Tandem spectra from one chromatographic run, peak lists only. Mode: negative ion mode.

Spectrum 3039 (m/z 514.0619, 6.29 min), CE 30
57.1417(999); 57.1453(385); 128.5664(304)

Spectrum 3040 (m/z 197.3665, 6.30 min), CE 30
55.7305(612); 71.1129(508); 97.3340(565); 117.6586(571); 162.8376(999)

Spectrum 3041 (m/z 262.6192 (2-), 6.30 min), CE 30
74.0230(999); 86.8327(107); 92.2634(120); 96.9588(569); 121.9280(108); 137.4276(120); 149.3360(111); 262.6194(950); 397.5826(132); 451.2171(198)

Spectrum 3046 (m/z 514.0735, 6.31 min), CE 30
514.0983(6); 514.2823(999); 514.4269(7); 514.4626(9)

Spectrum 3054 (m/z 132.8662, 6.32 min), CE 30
61.1060(15); 61.4330(12); 73.1324(10); 81.9784(12); 129.7170(11); 132.8662(999)

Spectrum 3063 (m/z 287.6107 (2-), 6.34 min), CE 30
59.1738(14); 60.0698(15); 69.0172(17); 96.9586(309); 142.5518(16); 191.5434(18); 287.6106(999); 463.4785(17); 478.2630(145)

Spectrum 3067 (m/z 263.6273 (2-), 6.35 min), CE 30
71.2136(12); 74.0232(778); 74.7182(13); 81.3808(14); 92.1874(13); 96.9585(231); 122.2956(13); 200.2320(29); 263.6272(999); 324.5397(15);
348.1429(15); 453.2304(383); 454.2366(54)

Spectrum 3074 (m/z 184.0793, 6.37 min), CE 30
50.3496(999)

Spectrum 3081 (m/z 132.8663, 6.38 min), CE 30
132.8662(999)

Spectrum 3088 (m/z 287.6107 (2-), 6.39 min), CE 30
55.2092(7); 56.5942(5); 61.7994(7); 71.9013(7); 84.0640(6); 96.9585(316); 110.4131(7); 119.5746(6); 201.1599(9); 265.7142(6);
269.5191(7); 287.6106(999); 478.2611(164); 479.2671(8); 562.7941(7)

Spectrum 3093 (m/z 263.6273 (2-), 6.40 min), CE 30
58.9289(44); 69.3643(42); 74.0231(651); 74.5764(47); 76.5738(51); 96.9584(174); 172.9479(53); 200.2462(80); 227.7501(43); 263.6276(999);
300.5489(46); 307.0737(52); 392.9861(42); 453.2304(375); 496.3848(47)

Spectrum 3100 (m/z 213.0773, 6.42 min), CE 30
63.9609(43); 63.9726(9); 64.9687(126); 68.0007(10); 68.9071(10); 142.0033(15); 147.0997(20); 149.1154(119); 157.0132(11); 177.9012(21);
197.9902(21); 213.0770(999)

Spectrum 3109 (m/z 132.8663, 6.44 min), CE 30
67.0281(8); 82.0012(10); 132.8663(999)

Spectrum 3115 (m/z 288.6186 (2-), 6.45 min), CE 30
72.1528(9); 72.1568(5); 96.9585(136); 288.6185(999); 480.2779(61)

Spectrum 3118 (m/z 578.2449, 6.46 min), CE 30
197.0525(37); 498.2878(999)

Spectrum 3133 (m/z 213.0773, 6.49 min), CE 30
63.9606(46); 64.9687(100); 93.0524(11); 136.0423(13); 142.0031(12); 147.0993(39); 149.1152(85); 154.1566(10); 177.9019(76); 197.9908(17);
213.0770(999)

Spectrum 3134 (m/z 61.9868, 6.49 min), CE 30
61.9868(999)

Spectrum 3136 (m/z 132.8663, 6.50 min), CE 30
79.0620(9); 132.8662(999)

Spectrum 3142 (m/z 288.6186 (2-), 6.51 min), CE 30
52.9924(28); 66.7761(29); 96.9587(168); 106.1540(34); 165.8921(28); 288.6183(999); 297.5572(29); 367.8730(31); 422.6951(29); 480.2783(47)

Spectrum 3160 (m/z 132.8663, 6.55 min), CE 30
132.8662(999)

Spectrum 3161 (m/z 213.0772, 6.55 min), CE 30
63.9608(44); 64.9687(115); 92.0493(11); 142.0038(17); 147.0995(41); 149.1154(71); 177.9021(86); 197.9908(14); 213.0769(999)

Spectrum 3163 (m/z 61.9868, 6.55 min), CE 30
61.9868(999)

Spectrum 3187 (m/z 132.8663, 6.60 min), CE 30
53.3557(11); 57.5501(10); 71.9450(11); 132.8662(999)

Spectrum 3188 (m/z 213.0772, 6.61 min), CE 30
63.9608(23); 64.9688(140); 93.0525(15); 107.0483(10); 147.0994(22); 149.1150(114); 151.0389(44); 177.9021(67); 197.9902(25); 200.2182(9);
213.0769(999)

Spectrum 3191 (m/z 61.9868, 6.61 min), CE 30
61.9868(999)

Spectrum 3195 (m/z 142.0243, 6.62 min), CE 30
63.0605(722); 97.0027(916); 98.9793(999); 99.0181(925); 99.1364(868)

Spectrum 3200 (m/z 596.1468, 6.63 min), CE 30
71.0235(31); 97.0028(397); 99.0186(102); 114.0295(101); 140.0087(494); 142.0242(999); 155.1979(18); 173.0439(219); 185.0302(808); 191.0551(76);
191.9613(21); 193.0500(79); 202.0178(27); 228.0361(496); 254.0647(23); 367.1044(90); 381.7572(18); 459.4718(25); 545.4097(21)

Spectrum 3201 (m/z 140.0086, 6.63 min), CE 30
76.9091(92); 97.0028(999); 109.0405(70); 140.0088(107)

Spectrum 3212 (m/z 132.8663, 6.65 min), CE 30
89.4616(11); 130.7462(11); 132.8663(999)

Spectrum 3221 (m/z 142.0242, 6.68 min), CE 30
54.6685(892); 67.5437(920); 79.5387(989); 97.0030(999); 136.9322(997)

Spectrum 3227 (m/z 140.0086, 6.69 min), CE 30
56.9672(158); 97.0028(999); 114.0992(170); 134.2568(172)

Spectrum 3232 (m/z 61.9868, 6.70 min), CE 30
61.9868(999)

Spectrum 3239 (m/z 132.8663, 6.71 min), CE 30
70.9773(10); 92.9503(12); 95.9026(11); 105.0818(12); 122.1150(14); 132.8662(999)

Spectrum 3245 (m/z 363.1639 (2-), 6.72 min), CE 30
59.0125(28); 62.9334(23); 71.0124(43); 85.0280(136); 95.0123(41); 95.7458(26); 99.0075(35); 113.0226(286); 145.0134(28); 175.0236(30);
182.5898(31); 205.5156(26); 275.1482(999); 275.6495(53); 294.9768(25); 363.1630(95); 533.2896(39); 551.3026(519); 552.2998(46)

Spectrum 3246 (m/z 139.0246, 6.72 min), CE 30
71.6226(926); 76.7673(854); 94.8546(869); 100.6631(852); 109.6350(952); 131.9293(999); 134.6051(888)

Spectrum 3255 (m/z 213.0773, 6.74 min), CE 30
63.9608(20); 64.9687(125); 74.0893(12); 139.0385(57); 140.9993(14); 142.0034(15); 147.0996(49); 149.1150(107); 177.9014(95); 181.1255(11);
197.9906(47); 198.8984(12); 213.0770(999)

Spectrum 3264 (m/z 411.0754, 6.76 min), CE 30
96.0189(407); 97.0027(509); 139.0246(999); 140.0087(552); 142.0238(915); 157.0350(121); 182.0308(705); 185.0302(925); 228.0354(750); 360.6932(109);
384.2566(119)

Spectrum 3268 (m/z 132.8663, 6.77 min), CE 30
68.4971(13); 81.6462(12); 132.8662(999)

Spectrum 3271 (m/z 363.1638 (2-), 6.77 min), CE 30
59.0123(128); 59.5099(48); 72.6016(53); 85.0280(208); 95.0125(82); 111.1128(48); 113.0228(539); 141.3905(54); 213.2947(57); 227.1129(57);
275.1481(999); 275.6507(73); 551.3033(644)

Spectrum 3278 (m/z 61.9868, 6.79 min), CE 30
61.9868(999)

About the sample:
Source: Homo sapiens
Acquired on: Thermo Q Exactive Plus Orbitrap
Run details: method: HILIC, negative mode; time: time point 9; material: jejunum lumen supernatant; factor: Time point 9
Dataset: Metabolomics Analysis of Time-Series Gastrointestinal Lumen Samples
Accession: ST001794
